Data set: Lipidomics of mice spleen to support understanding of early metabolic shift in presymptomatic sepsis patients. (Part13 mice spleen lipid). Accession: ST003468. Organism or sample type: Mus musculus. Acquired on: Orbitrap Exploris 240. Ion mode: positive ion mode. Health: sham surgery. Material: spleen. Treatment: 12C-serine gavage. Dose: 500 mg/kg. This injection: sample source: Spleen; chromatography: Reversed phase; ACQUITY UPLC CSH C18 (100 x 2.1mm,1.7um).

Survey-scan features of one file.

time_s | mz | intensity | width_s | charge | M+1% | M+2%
608 | 726.543 | 5.1e5 | 11 | 1 | 45 | -
608 | 1075.295 | 4.8e5 | 10 | - | - | -
609 | 1028.284 | 4.7e6 | 10 | - | - | -
609 | 1040.299 | 4.6e6 | 10 | 1 | 104 | 95
610 | 991.185 | 2.0e6 | 11 | 1 | 70 | 41
610 | 990.191 | 1.9e6 | 10 | - | - | -
610 | 967.211 | 1.4e6 | 9 | 1 | 82 | 80
610 | 1011.252 | 1.1e6 | 8 | - | - | -
610 | 748.586 | 9.0e5 | 13 | 1 | 46 | 24
610 | 1010.253 | 8.9e5 | 8 | - | - | -
610 | 1000.258 | 8.4e5 | 10 | 1 | 69 | -
610 | 999.247 | 8.0e5 | 8 | - | - | -
610 | 998.247 | 6.8e5 | 8 | - | - | -
610 | 794.609 | 6.0e5 | 11 | - | - | -
610 | 1074.298 | 3.8e5 | 9 | - | - | -
611 | 1026.284 | 5.0e6 | 10 | 1 | 95 | -
611 | 1005.167 | 4.7e6 | 11 | 1 | 92 | 92
611 | 1029.284 | 2.6e6 | 11 | - | - | -
611 | 989.186 | 1.4e6 | 10 | - | - | -
611 | 1076.293 | 4.3e5 | 10 | - | - | -
611 | 870.553 | 3.8e5 | 8 | 1 | 46 | -
612 | 718.538 | 2.7e6 | 17 | 1 | 45 | 13
612 | 808.583 | 1.4e6 | 10 | 1 | 52 | -
612 | 875.180 | 4.1e5 | 10 | 1 | 77 | 66
615 | 812.616 | 4.3e6 | 19 | 1 | 50 | 15
615 | 1256.188 | 4.0e5 | 17 | - | - | -
617 | 862.632 | 6.0e5 | 12 | - | - | -
617 | 728.230 | 3.0e6 | 10 | 1 | 67 | 52
617 | 1086.250 | 1.6e6 | 10 | 1 | 101 | 103
617 | 608.525 | 1.0e6 | 10 | 1 | 39 | -
617 | 1065.133 | 6.0e5 | 10 | 1 | 89 | 92
617 | 613.480 | 4.8e5 | 8 | - | - | -
618 | 1072.234 | 4.3e6 | 10 | 1 | 92 | 92
618 | 1071.219 | 5.4e5 | 12 | - | - | -
618 | 1070.219 | 4.7e5 | 8 | - | - | -
619 | 863.635 | 3.8e5 | 9 | - | - | -
622 | 1104.171 | 4.2e6 | 9 | - | - | -
622 | 762.236 | 1.1e6 | 13 | - | - | -
622 | 795.182 | 5.8e5 | 5 | - | - | -
622 | 931.204 | 4.6e5 | 3 | - | - | -
622 | 1149.305 | 4.3e5 | 5 | 1 | 107 | -
623 | 856.150 | 4.1e6 | 8 | - | - | -
623 | 877.267 | 3.8e6 | 10 | 1 | 80 | 48
623 | 760.238 | 2.1e6 | 10 | - | - | -
623 | 1133.201 | 1.1e6 | 6 | 1 | 89 | -
623 | 802.284 | 3.0e6 | 7 | 1 | 75 | 53
623 | 1109.168 | 9.1e5 | 7 | - | - | -
623 | 360.363 | 6.0e5 | 135 | - | - | -
624 | 857.148 | 4.4e6 | 8 | 1 | 52 | 26
624 | 1105.172 | 4.4e6 | 8 | 1 | 101 | 70
624 | 839.173 | 1.8e6 | 12 | - | - | -
624 | 274.274 | 5.3e5 | 3 | - | - | -
624 | 843.173 | 4.8e5 | 4 | - | - | -
625 | 855.149 | 5.6e6 | 8 | - | - | -
625 | 1160.233 | 4.1e6 | 7 | 1 | 85 | 95
625 | 982.313 | 2.4e6 | 8 | 1 | 97 | -
625 | 928.249 | 1.9e6 | 12 | - | - | -
625 | 930.246 | 7.8e5 | 5 | - | - | -
625 | 1132.201 | 7.6e5 | 8 | - | - | -
625 | 802.163 | 6.4e5 | 5 | - | - | -
625 | 876.267 | 4.7e6 | 8 | - | - | -
625 | 1108.169 | 2.0e6 | 8 | - | - | -
625 | 954.281 | 1.3e6 | 5 | 1 | 80 | -
625 | 891.214 | 1.1e6 | 6 | - | - | -
625 | 985.310 | 8.5e5 | 5 | 1 | 71 | -
626 | 860.236 | 3.6e6 | 8 | 1 | 69 | -
626 | 890.283 | 2.5e6 | 7 | 1 | 71 | 65
626 | 744.260 | 1.9e6 | 14 | - | - | -
626 | 841.172 | 1.9e6 | 8 | 1 | 60 | -
626 | 746.260 | 9.6e5 | 7 | - | - | -
627 | 745.623 | 8.1e5 | 5 | - | - | -
627 | 1060.348 | 2.4e6 | 13 | - | - | -
627 | 1013.305 | 2.0e6 | 12 | - | - | -
627 | 300.062 | 1.9e6 | 9 | - | - | -
627 | 822.190 | 1.4e6 | 10 | - | - | -
628 | 999.113 | 4.4e6 | 9 | 1 | 91 | -
628 | 356.070 | 2.4e6 | 12 | - | - | -
628 | 283.030 | 1.2e6 | 5 | - | - | -
629 | 1044.332 | 3.5e6 | 7 | 1 | 53 | -
629 | 371.101 | 3.2e6 | 12 | - | - | -
629 | 225.043 | 2.6e6 | 11 | - | - | -
629 | 718.575 | 2.1e6 | 11 | 1 | 60 | -
629 | 1051.300 | 1.4e6 | 11 | - | - | -
629 | 268.978 | 5.2e6 | 11 | - | - | -
629 | 203.086 | 4.8e6 | 13 | - | - | -
629 | 967.244 | 2.7e6 | 9 | - | - | -
629 | 998.075 | 2.1e6 | 5 | - | - | -
629 | 415.037 | 1.8e6 | 10 | - | - | -
629 | 1033.314 | 1.1e6 | 12 | - | - | -
629 | 249.947 | 9.0e5 | 5 | - | - | -
630 | 790.536 | 3.5e6 | 7 | - | - | -
630 | 429.089 | 3.3e6 | 10 | - | - | -
630 | 249.577 | 2.4e6 | 11 | - | - | -
630 | 430.089 | 1.9e6 | 5 | - | - | -
630 | 702.214 | 1.8e6 | 39 | - | - | -
630 | 1025.302 | 4.6e6 | 11 | - | - | -
630 | 285.010 | 4.3e6 | 10 | - | - | -
630 | 1001.111 | 2.6e6 | 12 | - | - | -
630 | 1012.304 | 2.1e6 | 12 | - | - | -
630 | 249.826 | 1.9e6 | 10 | - | - | -
